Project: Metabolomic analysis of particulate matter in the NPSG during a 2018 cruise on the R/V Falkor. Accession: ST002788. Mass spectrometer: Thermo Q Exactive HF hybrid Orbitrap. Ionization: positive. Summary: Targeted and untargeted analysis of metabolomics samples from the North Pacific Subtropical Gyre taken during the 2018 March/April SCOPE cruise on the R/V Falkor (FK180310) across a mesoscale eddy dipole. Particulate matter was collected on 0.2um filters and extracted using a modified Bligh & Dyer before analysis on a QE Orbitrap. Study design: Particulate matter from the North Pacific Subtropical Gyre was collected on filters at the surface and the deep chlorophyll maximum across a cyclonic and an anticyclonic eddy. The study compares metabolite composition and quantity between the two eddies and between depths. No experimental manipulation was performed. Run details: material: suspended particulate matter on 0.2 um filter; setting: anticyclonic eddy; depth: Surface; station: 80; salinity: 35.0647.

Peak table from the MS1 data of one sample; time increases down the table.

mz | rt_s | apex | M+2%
224.037 | 677 | 6.2e4 | -
226.107 | 677 | 5.4e4 | -
88.040 | 677 | 4.7e4 | -
227.212 | 678 | 6.0e4 | -
290.269 | 678 | 5.0e4 | -
142.007 | 678 | 4.5e4 | -
149.132 | 678 | 4.3e4 | -
94.546 | 678 | 3.5e5 | -
169.134 | 678 | 9.9e4 | -
183.036 | 679 | 6.7e4 | -
236.113 | 679 | 6.7e4 | -
292.139 | 679 | 5.7e4 | -
184.105 | 679 | 5.3e4 | -
141.014 | 679 | 5.1e4 | -
210.160 | 680 | 8.9e4 | -
184.075 | 680 | 8.3e4 | -
165.127 | 680 | 6.2e4 | -
143.070 | 680 | 5.4e4 | -
304.212 | 680 | 5.2e4 | -
318.155 | 680 | 5.1e4 | -
286.165 | 681 | 5.0e4 | -
127.112 | 681 | 5.0e4 | -
222.149 | 681 | 4.4e4 | -
195.088 | 682 | 4.7e4 | -
161.014 | 683 | 4.4e4 | -
214.974 | 683 | 4.4e4 | -
183.113 | 684 | 4.4e4 | -
408.259 | 686 | 4.7e4 | -
226.144 | 686 | 4.7e4 | -
216.123 | 687 | 4.7e4 | -
337.205 | 687 | 4.3e4 | -
202.040 | 687 | 4.2e4 | -
109.102 | 687 | 3.3e5 | -
292.175 | 687 | 1.6e5 | -
102.092 | 687 | 1.5e5 | -
105.070 | 687 | 1.1e5 | -
181.048 | 687 | 9.8e4 | -
341.196 | 687 | 7.0e4 | -
245.138 | 687 | 6.8e4 | -
214.144 | 687 | 6.5e4 | -
172.116 | 687 | 5.7e4 | -
354.940 | 687 | 5.4e4 | -
149.060 | 687 | 5.1e4 | -
335.189 | 687 | 5.1e4 | -
83.086 | 687 | 5.0e4 | -
244.191 | 687 | 5.0e4 | -
332.170 | 687 | 4.6e4 | -
248.149 | 688 | 1.7e5 | -
95.050 | 688 | 8.4e4 | -
390.249 | 688 | 5.4e4 | -
160.012 | 688 | 5.3e4 | -
283.283 | 688 | 4.9e4 | -
104.107 | 688 | 4.7e4 | -
272.186 | 688 | 4.6e4 | -
232.118 | 688 | 4.4e4 | -
93.070 | 689 | 1.1e5 | -
112.051 | 689 | 5.5e4 | -
83.050 | 689 | 4.7e4 | -
304.212 | 689 | 4.6e4 | -
141.139 | 689 | 4.4e4 | -
106.066 | 689 | 4.3e4 | -
171.102 | 690 | 2.3e5 | -
234.134 | 690 | 1.8e5 | -
169.050 | 690 | 8.5e4 | -
374.217 | 690 | 6.7e4 | -
177.091 | 690 | 5.6e4 | -
254.999 | 690 | 5.1e4 | -
267.062 | 690 | 4.7e4 | -
262.165 | 691 | 1.9e5 | -
304.175 | 691 | 1.7e5 | -
227.082 | 691 | 1.6e5 | -
170.089 | 691 | 7.1e4 | -
113.096 | 691 | 5.7e4 | -
126.091 | 693 | 4.9e4 | -
391.284 | 694 | 6.2e4 | -
183.078 | 694 | 6.0e4 | -
325.201 | 694 | 5.2e4 | -
226.144 | 694 | 4.7e4 | -
264.181 | 694 | 4.2e4 | -
166.071 | 695 | 2.7e5 | -
276.181 | 695 | 1.1e5 | -
244.154 | 695 | 1.0e5 | -
166.086 | 695 | 9.8e4 | -
131.070 | 695 | 7.8e4 | -
228.123 | 695 | 7.6e4 | -
168.102 | 695 | 7.5e4 | -
187.144 | 695 | 6.5e4 | -
190.957 | 695 | 5.5e4 | -
266.160 | 695 | 5.3e4 | -
297.049 | 695 | 4.7e4 | -
139.095 | 696 | 2.8e5 | -
334.186 | 696 | 2.7e5 | -
219.989 | 696 | 2.4e5 | -
246.170 | 696 | 1.3e5 | -
257.138 | 696 | 9.5e4 | -
290.196 | 696 | 9.1e4 | -
196.097 | 696 | 8.5e4 | -
329.158 | 696 | 5.7e4 | -
137.060 | 696 | 5.6e4 | -
366.212 | 696 | 5.1e4 | -
